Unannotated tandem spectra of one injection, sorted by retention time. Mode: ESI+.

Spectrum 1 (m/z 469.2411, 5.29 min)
125.0963 7
158.0777 4
183.0581 6
189.1102 5
201.1137 3
211.0901 4
229.1427 7
241.1059 11
251.1226 4
269.1331 13
309.1637 11
359.1596 3
414.2898 5
469.2373 100

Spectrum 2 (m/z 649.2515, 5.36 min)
299.1365 100
300.1404 21
301.1282 4
326.1236 11
327.1312 5
428.1472 6
429.1559 4

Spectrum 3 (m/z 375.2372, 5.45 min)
126.0539 16
208.1433 31
209.1268 95
218.1269 41
259.0796 23
262.2523 13
275.1711 42
276.1777 14
277.0982 19
292.1981 100
293.1900 42
302.1839 84
303.1848 15
358.2459 11

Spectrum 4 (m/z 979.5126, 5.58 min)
120.0791 72
129.0996 26
136.0739 70
147.0720 20
169.0893 19
216.0966 38
229.1117 15
248.1213 56
270.1447 27
311.1404 17
398.1978 25
416.2107 100
417.2093 14
440.2091 26

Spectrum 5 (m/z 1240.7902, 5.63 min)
120.0800 24
129.0993 11
136.0748 22
141.1006 13
169.0956 31
230.1162 9
248.1224 9
270.1448 18
283.1455 9
288.1555 100
289.1579 11
398.1951 15
416.2159 35
440.2137 23

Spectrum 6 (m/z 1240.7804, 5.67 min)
120.0799 23
129.1029 9
136.0740 20
141.1019 16
169.0956 27
230.1146 13
248.1222 16
270.1472 21
288.1548 100
289.1622 16
398.2054 12
416.2133 39
440.2172 22
628.3268 8

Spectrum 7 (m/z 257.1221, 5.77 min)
97.1007 10
153.0213 13
165.0219 10
171.0314 24
189.0118 11
189.0423 34
199.0262 11
201.0421 17
209.0493 25
217.0764 11
227.0571 42
241.0765 14
245.0686 100
246.0764 12

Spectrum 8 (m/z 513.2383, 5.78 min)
227.0614 9
229.1450 44
245.0687 25
263.0804 49
275.0765 21
303.1097 70
313.1316 18
321.1172 12
331.0905 10
331.1409 52
332.1426 10
455.1948 38
456.1997 10
513.2373 100

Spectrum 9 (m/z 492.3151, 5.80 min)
97.0993 9
115.0379 16
126.0983 10
171.0988 16
184.0733 46
189.1106 38
201.1112 24
211.1309 16
229.1412 58
230.1483 12
257.1743 100
287.1843 36
457.2853 19
458.2773 10

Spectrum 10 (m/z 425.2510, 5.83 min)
97.0981 27
107.0837 30
141.0821 38
205.0376 31
211.0964 42
217.1367 28
229.1512 27
269.1334 46
311.1846 57
317.1768 36
331.2266 43
367.1946 100
368.1966 48
423.2160 64

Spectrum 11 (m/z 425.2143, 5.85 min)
124.9932 6
157.1038 6
163.0132 7
239.1043 6
269.1338 9
271.1910 7
311.1503 5
311.1869 9
314.1945 4
363.2312 6
367.2039 16
368.2088 4
423.2400 12
425.2117 100

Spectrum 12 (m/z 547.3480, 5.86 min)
123.0792 43
125.0949 16
151.0737 28
153.0878 13
169.0862 17
171.0995 12
184.0720 25
187.0973 67
189.1119 43
239.1664 53
255.1588 100
257.1741 56
343.2481 32
425.2564 27

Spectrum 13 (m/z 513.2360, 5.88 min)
245.0665 8
263.0809 11
313.1293 17
315.1448 21
316.1469 8
331.0632 7
331.1438 100
332.1497 15
333.1469 7
349.1562 13
417.2164 7
510.2879 7
511.2793 10
513.2394 49

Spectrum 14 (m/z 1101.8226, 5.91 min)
120.0791 41
129.1008 23
136.0756 49
147.0750 23
169.0969 19
230.1133 18
248.1222 83
270.1429 21
283.1388 13
398.1742 15
398.2063 25
416.2103 100
417.2151 31
440.2166 24

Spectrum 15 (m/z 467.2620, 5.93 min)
104.1047 7
124.9977 2
184.0711 46
185.0744 2
257.1716 2
279.1559 2
285.2379 3
467.2592 100

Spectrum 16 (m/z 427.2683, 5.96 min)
97.1005 56
107.0844 47
111.0761 9
125.0950 100
135.0807 23
143.1081 10
153.0905 47
171.1030 52
189.1113 53
221.1560 11
239.1618 47
240.1670 7
257.1726 74
427.2687 19

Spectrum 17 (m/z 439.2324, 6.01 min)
101.0602 3
169.0487 2
183.0634 2
195.1025 2
225.1098 2
243.1659 2
283.1493 2
293.1621 2
297.1337 2
297.1665 4
311.1835 4
353.1998 3
437.2443 5
439.2342 100

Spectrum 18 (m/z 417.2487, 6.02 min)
97.1005 45
107.0848 23
125.0951 100
153.0893 24
171.1008 51
189.1101 49
190.1145 13
203.1295 17
215.1293 14
229.1818 13
239.1621 17
257.1768 28
271.1914 40
399.2780 26

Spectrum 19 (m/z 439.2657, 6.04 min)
101.0553 3
116.9888 2
184.0649 3
283.1454 3
337.2013 3
339.2245 2
353.1935 2
437.1996 8
437.2501 20
439.2688 100

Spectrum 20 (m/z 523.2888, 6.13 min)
133.0833 4
184.0719 34
185.0730 5
227.1256 5
257.1765 8
258.1860 4
295.1481 4
297.1681 5
315.2168 5
337.2011 7
383.2471 4
439.2204 5
485.3162 4
523.2880 100

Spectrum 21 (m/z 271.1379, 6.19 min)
153.0219 12
171.0312 12
183.0296 6
189.0400 30
199.0258 5
201.0389 12
209.0458 26
215.0585 4
227.0560 69
228.0616 7
245.0664 100
246.0680 12
263.0768 29
264.0802 5

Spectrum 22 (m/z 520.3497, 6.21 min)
125.0960 21
171.1024 24
184.0738 54
189.1133 36
211.1344 10
229.1441 100
230.1481 13
239.1646 10
257.1758 39
315.2172 33
399.2386 8
427.2701 13
485.3113 26
486.3157 7

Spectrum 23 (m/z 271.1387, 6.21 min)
125.0947 7
153.0194 8
171.0305 10
189.0405 27
189.1136 4
201.0400 4
207.0498 5
209.0458 23
215.0590 6
227.0577 48
228.0577 6
245.0666 100
246.0686 8
263.0781 38

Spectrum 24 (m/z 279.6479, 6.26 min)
98.9818 15
104.1052 32
124.9977 58
136.9287 20
154.9432 19
162.9425 15
166.0596 16
172.9530 14
184.0738 100
190.9617 54
198.9645 23
214.9622 17
216.9814 34
240.0981 30

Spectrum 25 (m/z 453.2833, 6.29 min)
184.0741 4
211.0921 19
212.0974 2
257.1799 3
265.1797 4
280.1585 2
282.2732 2
297.1687 23
298.1674 3
313.2769 3
367.2198 3
451.1961 3
451.2673 55
453.2849 100

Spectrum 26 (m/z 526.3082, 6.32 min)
87.1014 5
104.1049 39
105.1096 10
125.0018 10
159.1352 6
184.0731 100
185.0765 58
186.0771 60
187.0792 21
188.0838 5
189.1120 6
340.2960 6
505.3480 8
523.3553 10

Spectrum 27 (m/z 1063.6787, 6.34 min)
104.1045 19
184.0710 40
502.3290 5
520.3400 100
521.3430 26
522.3460 4
526.3279 5
542.3223 5
544.3404 94
545.3440 27
546.3464 5
1063.6791 22

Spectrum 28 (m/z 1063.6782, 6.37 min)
104.1063 35
184.0731 52
483.2502 10
502.3310 5
520.3424 100
521.3463 26
522.3499 4
526.3346 4
542.3246 20
543.3285 8
544.3433 98
545.3467 26
546.3511 5
1063.6775 12

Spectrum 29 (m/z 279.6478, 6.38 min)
104.1069 50
112.9893 23
124.9984 21
131.0012 21
136.9302 25
154.9396 21
162.9446 22
172.9543 19
184.0722 100
190.9612 37
198.9694 19
216.9782 46
228.9827 17
245.0712 20

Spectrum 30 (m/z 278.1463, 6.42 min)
171.0329 15
184.0725 20
189.0415 33
198.9696 16
209.0481 38
213.0432 25
227.0594 26
231.0535 64
241.0756 14
245.0707 100
246.0679 12
249.0648 18
259.0851 14
263.0787 32

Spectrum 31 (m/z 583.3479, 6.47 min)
184.0733 2
189.1120 2
229.1455 2
269.1373 12
270.1380 2
287.1831 2
297.1677 8
298.1683 2
309.1665 4
315.2108 2
337.1988 6
525.3010 4
581.3297 3
583.3471 100

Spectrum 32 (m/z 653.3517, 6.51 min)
133.0843 3
184.0733 10
189.1141 3
211.0967 2
229.1435 4
425.2180 25
426.2200 6
439.2281 3
465.2454 11
466.2481 3
479.2596 5
533.2673 2
651.3463 3
653.3535 100

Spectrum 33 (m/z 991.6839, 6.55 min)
104.1061 9
184.0729 20
478.3324 5
496.3436 100
497.3472 23
498.3498 4
991.6843 18

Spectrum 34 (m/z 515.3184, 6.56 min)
86.0966 5
104.1057 60
146.9794 16
184.0720 13
198.9646 4
216.9778 8
240.0990 5
313.2727 37
449.1967 7
459.2473 100
460.2515 4
478.2611 6
478.3276 21
479.3338 6

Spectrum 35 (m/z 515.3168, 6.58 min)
104.1062 76
146.9806 20
184.0724 14
198.9668 5
216.9791 9
240.0993 7
313.2743 36
314.2789 5
334.9600 7
449.1995 6
459.2509 100
460.2509 5
478.3331 18
479.3367 5

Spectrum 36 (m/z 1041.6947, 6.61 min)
104.1056 27
184.0734 100
459.2468 9
496.3422 80
497.3407 18
518.3240 20
522.3607 11
523.3642 6
528.3425 5
544.3392 9
545.3410 5
546.3577 54
547.3623 17
1041.6934 8

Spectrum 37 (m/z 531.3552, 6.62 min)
125.0956 26
153.0911 9
171.1013 38
189.1124 47
221.1539 14
239.1644 24
257.1751 100
258.1784 15
343.2485 25
409.2592 6
427.2705 33
428.2737 8
513.3441 32
514.3478 10

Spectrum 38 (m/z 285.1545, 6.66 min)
125.0935 5
153.0210 6
171.0345 7
189.0418 20
189.1129 4
201.0460 9
209.0491 22
217.0722 6
227.0597 44
228.0641 6
245.0699 100
246.0735 11
257.1748 5
263.0803 39

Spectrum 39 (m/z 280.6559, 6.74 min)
104.1051 52
112.9884 20
124.9987 28
130.9991 13
136.9301 26
149.0144 16
154.9417 15
162.9474 19
172.9524 25
184.0745 100
190.9630 49
198.9677 29
216.9797 50
228.9763 35

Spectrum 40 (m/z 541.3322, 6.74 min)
104.1064 54
146.9809 16
184.0734 19
216.9777 5
240.1006 6
321.2107 3
339.2226 6
339.2895 23
340.2961 3
475.2149 12
485.2673 100
486.2734 9
504.2771 3
504.3448 13

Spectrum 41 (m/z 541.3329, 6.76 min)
86.0963 7
104.1056 32
146.9841 19
184.0729 40
216.9792 4
240.1003 5
339.2869 17
340.2920 5
478.3194 6
485.2657 100
486.2603 5
504.3444 8
525.3498 4
539.3208 9

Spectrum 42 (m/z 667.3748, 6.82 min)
89.0604 4
104.1069 4
133.0845 5
184.0717 12
189.1063 5
191.1299 4
205.1420 4
257.1762 4
413.2606 4
451.2500 4
495.3086 4
665.3453 4
665.4243 5
667.3759 100

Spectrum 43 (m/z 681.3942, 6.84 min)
133.0863 1
184.0759 2
189.1113 1
191.1353 1
229.1457 2
257.1785 1
425.2169 1
453.2538 13
454.2577 3
467.2664 1
493.2828 6
494.2884 2
679.3762 2
681.3932 100

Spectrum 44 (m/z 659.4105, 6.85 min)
125.0977 19
171.1052 17
189.1140 32
211.1333 12
215.1312 22
229.1458 100
239.1660 10
243.1622 18
257.1773 65
385.2243 13
413.2624 23
471.3040 19
485.3121 10
641.3972 16

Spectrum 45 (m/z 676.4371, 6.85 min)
184.0764 29
189.1141 26
211.1343 13
215.1313 29
229.1466 100
230.1509 17
239.1666 12
243.1594 15
257.1781 66
385.2286 15
399.2417 13
413.2603 26
471.3046 24
641.3978 18

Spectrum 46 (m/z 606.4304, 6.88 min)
125.0961 27
171.1033 36
189.1135 80
221.1557 21
229.1454 53
239.1659 29
257.1774 86
315.2202 100
316.2255 18
343.2526 48
427.2747 27
485.3182 48
513.3502 50
571.3923 43

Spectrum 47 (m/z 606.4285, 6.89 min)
125.0958 23
171.1026 35
189.1129 71
229.1453 49
239.1655 23
257.1770 75
315.2185 100
316.2228 19
343.2506 38
427.2736 25
485.3166 41
513.3464 46
571.3903 35
572.3937 16

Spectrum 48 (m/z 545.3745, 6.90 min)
104.1064 12
125.0968 19
139.1115 28
184.0747 100
185.1180 13
189.1134 36
203.1295 46
239.1669 16
253.1824 14
257.1774 64
271.1928 58
357.2672 15
441.2898 26
527.3610 23

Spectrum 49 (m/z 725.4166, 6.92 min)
140.0686 1
184.0745 4
229.1468 2
411.2017 5
412.2047 1
439.2331 3
451.2351 2
479.2681 2
497.2790 4
525.3103 2
537.3098 2
565.3430 2
723.3993 1
725.4156 100

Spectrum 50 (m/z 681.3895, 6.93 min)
101.0479 4
104.1069 4
133.0855 11
140.0641 6
161.1215 3
171.1111 3
177.1125 4
183.0581 3
184.0742 23
191.1329 4
229.1471 3
257.1743 15
478.3384 4
681.3899 100

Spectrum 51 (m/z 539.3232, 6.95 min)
125.0949 1
184.0739 1
203.1280 1
225.1100 5
229.1432 1
243.1595 2
269.1351 1
271.1960 1
297.1680 11
298.1750 2
315.2191 1
337.1981 7
481.2840 3
539.3221 100

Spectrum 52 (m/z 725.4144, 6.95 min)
133.0823 1
184.0706 5
229.1416 2
230.1487 1
411.1914 3
412.1998 1
451.2250 1
467.2517 1
479.2575 1
497.2711 13
498.2762 4
507.2881 2
537.3047 4
725.4078 100

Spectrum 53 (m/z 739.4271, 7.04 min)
184.0719 12
229.1415 1
425.2138 2
439.2344 1
453.2430 2
454.2449 1
483.2516 1
493.2755 1
494.2766 1
511.2878 3
551.3259 1
701.4316 1
737.4045 4
739.4252 100

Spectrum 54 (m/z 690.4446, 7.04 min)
125.0947 8
171.1005 11
189.1109 25
211.1324 10
229.1428 100
230.1463 12
257.1749 30
399.2376 17
427.2691 32
428.2744 8
485.3114 35
486.3137 11
655.4080 18
656.4113 8

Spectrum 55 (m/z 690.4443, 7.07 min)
125.0943 10
153.0925 8
171.1023 9
184.0738 33
189.1114 22
229.1447 100
230.1478 11
239.1661 9
257.1745 42
399.2413 23
427.2729 28
428.2728 10
485.3164 26
655.4150 18

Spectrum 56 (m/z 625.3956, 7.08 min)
413.9776 1
455.9929 2
475.9961 2
477.9916 3
540.0077 6
541.0125 2
558.0165 2
622.0314 43
623.0358 14
625.3937 100

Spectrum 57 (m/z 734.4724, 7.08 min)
184.0725 100
185.0754 8
189.1110 15
215.1264 11
229.1438 45
230.1469 6
257.1746 31
273.1714 10
315.2190 10
443.2664 15
471.2977 14
485.3134 13
699.4348 17
700.4379 7

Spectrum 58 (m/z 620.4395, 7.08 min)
189.1119 21
243.1572 21
257.1749 29
329.2309 26
343.2471 26
393.9738 21
413.2538 20
455.9875 17
475.9949 26
477.9902 39
499.3268 47
500.3283 18
540.0063 100
558.0213 33

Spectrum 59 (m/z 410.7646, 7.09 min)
86.0979 10
124.9990 16
163.0151 28
184.0732 12
216.9804 12
239.0525 5
258.0408 5
331.2207 7
337.2060 6
339.2220 5
343.1942 100
344.2000 17
345.2066 8
361.2048 27

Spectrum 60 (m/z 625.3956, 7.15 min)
184.0728 4
297.1699 3
393.9727 4
455.9876 3
475.9944 4
477.9903 5
540.0082 15
541.0107 4
558.0181 4
622.0319 100
623.0361 33
623.3793 5
625.3967 45

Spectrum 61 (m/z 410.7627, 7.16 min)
86.0931 8
98.9820 5
124.9980 11
163.0164 25
184.0728 20
199.1674 16
211.0934 7
223.0589 5
313.2047 5
343.1936 100
344.1992 18
345.2031 6
361.2064 23
409.2624 13

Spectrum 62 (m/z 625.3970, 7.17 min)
393.9727 4
455.9911 3
475.9943 4
477.9899 7
540.0093 14
541.0109 4
558.0183 6
622.0304 100
623.0345 32
625.3938 20

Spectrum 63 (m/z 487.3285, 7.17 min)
97.1000 13
125.0953 30
153.1258 16
171.1015 27
189.1117 42
203.1292 26
215.1293 18
221.1542 18
239.1647 30
257.1725 100
271.1876 24
285.2039 26
471.2982 75
472.2930 17

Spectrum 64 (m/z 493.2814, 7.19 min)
95.0829 1
104.1059 3
109.1004 1
181.0234 2
184.0730 15
189.1579 1
231.1431 2
257.1766 1
258.1797 1
313.2745 2
337.2105 1
343.2619 2
478.3258 2
493.2793 100

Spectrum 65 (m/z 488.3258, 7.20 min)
111.0431 20
125.0959 39
135.1143 23
153.1279 46
171.0991 17
189.1144 60
190.1128 20
215.1237 15
231.1569 18
239.1624 26
257.1740 100
299.2205 23
471.2906 57
472.2912 19

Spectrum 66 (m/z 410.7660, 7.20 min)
124.9985 8
163.0143 20
184.0727 19
185.0728 5
199.1717 8
211.0910 5
313.2027 4
331.2130 6
335.1959 4
343.1954 100
344.1969 14
361.2027 14
362.2089 5
409.2553 9

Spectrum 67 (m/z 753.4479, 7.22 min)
184.0740 93
467.2655 3
525.3066 5
753.4468 100

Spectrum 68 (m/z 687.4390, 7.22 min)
125.0955 20
157.0852 14
171.1004 21
175.0965 12
184.0744 33
189.1130 49
229.1440 28
239.1648 26
243.1597 54
257.1756 100
413.2555 41
427.2707 40
499.3318 19
669.4297 20

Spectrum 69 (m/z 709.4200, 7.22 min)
184.0736 100
185.0765 10
709.4201 20

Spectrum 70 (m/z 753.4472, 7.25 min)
184.0744 68
229.1440 3
439.2357 3
467.2664 6
507.2998 4
525.3068 8
526.3196 2
565.3408 4
753.4465 100

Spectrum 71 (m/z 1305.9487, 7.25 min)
104.1067 5
184.0739 100
185.0768 5
524.3760 44
525.3790 13
782.5766 34
783.5802 16
784.5856 5
1305.9476 11

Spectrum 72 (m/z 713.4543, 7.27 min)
125.0953 23
153.0913 17
171.1028 23
184.0740 65
189.1128 43
211.1334 43
229.1443 100
230.1471 16
239.1651 15
257.1758 39
399.2448 14
427.2726 15
485.3159 14
713.4537 26

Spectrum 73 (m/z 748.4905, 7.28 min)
184.0735 100
185.0775 13
189.1127 10
229.1437 22
257.1762 31
287.1870 5
315.2166 7
343.2481 5
427.2698 6
457.2825 14
485.3147 7
513.3453 5
713.4520 11
714.4558 5

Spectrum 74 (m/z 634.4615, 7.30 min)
125.0953 13
171.1021 29
189.1127 61
221.1536 14
239.1662 23
257.1753 93
258.1787 15
343.2498 100
344.2547 22
427.2729 30
513.3463 92
514.3490 26
599.4212 20
600.4235 9

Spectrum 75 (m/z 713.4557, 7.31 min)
89.0615 7
125.0960 7
171.1028 13
184.0725 100
189.1131 18
211.1309 9
221.1576 7
229.1450 28
239.1657 15
257.1790 24
325.2430 8
427.2697 11
513.3508 7
713.4568 12

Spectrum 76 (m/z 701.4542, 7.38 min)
125.0958 16
171.1017 24
184.0736 38
189.1127 47
221.1539 11
239.1649 23
257.1756 100
258.1793 15
409.2601 11
427.2713 83
428.2752 21
513.3453 31
514.3479 11
683.4409 25

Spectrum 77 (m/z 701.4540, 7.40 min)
125.0969 18
153.0923 13
171.1031 29
184.0747 57
189.1133 51
221.1551 12
239.1665 23
257.1770 100
258.1795 14
409.2626 11
427.2729 72
428.2779 16
513.3483 26
683.4435 19

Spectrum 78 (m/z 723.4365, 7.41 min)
133.0864 1
184.0745 11
185.0761 3
189.1118 2
229.1462 1
243.1582 1
257.1753 4
258.1802 1
395.2424 1
428.2792 1
429.2746 1
467.2617 3
535.3316 1
723.4366 100

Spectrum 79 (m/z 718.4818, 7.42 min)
184.0740 100
185.0782 5
189.1129 7
257.1773 17
427.2726 13
513.3452 5
577.5263 5
683.4415 6

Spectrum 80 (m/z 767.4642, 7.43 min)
184.0747 46
185.0779 2
453.2502 2
539.3293 2
579.3586 1
767.4667 100

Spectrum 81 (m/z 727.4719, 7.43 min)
139.0758 8
153.0891 7
171.1026 12
184.0738 100
189.1143 21
229.1451 18
239.1659 12
243.1606 18
257.1765 26
413.2523 9
427.2711 10
724.4409 21
725.4371 13
727.4748 24

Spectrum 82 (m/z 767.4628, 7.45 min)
184.0739 100
185.0772 5
767.4623 71

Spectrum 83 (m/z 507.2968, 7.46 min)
86.0963 4
104.1050 7
124.9985 5
177.1613 1
181.0247 6
184.0740 19
185.0774 1
187.1503 1
191.1067 1
227.1263 2
240.1004 9
317.2518 2
437.3506 1
507.2943 100

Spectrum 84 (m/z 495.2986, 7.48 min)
104.1050 4
184.0734 100
185.0777 6
226.1141 3
271.1858 3
293.1780 4
478.3343 5
495.2971 89

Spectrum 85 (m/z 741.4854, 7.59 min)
125.0954 6
153.0918 9
171.1016 9
184.0743 100
189.1131 19
211.1344 6
221.1549 4
229.1452 8
239.1670 11
257.1773 22
258.1809 4
409.2637 8
427.2737 13
513.3479 4

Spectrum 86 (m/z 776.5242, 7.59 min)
171.1009 23
184.0734 96
189.1116 49
229.1441 66
257.1754 100
315.2182 86
427.2719 73
428.2741 20
485.3145 92
486.3191 25
513.3455 40
683.4431 19
741.4855 67
742.4910 31

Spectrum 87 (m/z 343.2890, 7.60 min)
81.0582 4
86.0969 8
124.9991 14
126.0052 5
184.0733 100
264.2713 57
265.2723 19

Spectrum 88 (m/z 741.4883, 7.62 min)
125.0962 5
153.0915 6
171.1014 6
184.0738 100
189.1129 11
211.1339 3
229.1448 8
239.1651 7
257.1770 15
297.2077 3
409.2632 5
427.2734 8
741.4870 9

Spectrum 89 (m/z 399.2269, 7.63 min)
124.9992 21
163.0148 15
184.0723 100
216.9799 12
227.0649 12
229.1426 12
245.0724 22
263.0854 17
264.2763 17
319.1957 22
331.1374 13
337.2097 70
338.2123 13
339.2201 14

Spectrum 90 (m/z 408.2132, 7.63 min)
86.0960 15
124.9981 24
163.0152 55
184.0739 91
185.0826 18
189.0105 15
189.1147 25
191.0009 16
229.1467 17
257.1734 22
264.2675 33
343.1989 100
344.1995 24
361.2068 40

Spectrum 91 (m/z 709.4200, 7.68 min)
184.0739 100
185.0768 11
186.0787 4
467.2674 3
481.2796 3
709.4204 28

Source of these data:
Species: Homo sapiens
Acquired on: maXis
Study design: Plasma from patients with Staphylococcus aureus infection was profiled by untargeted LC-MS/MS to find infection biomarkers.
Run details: material: plasma
Dataset: S aureus infection biomarkers
Accession: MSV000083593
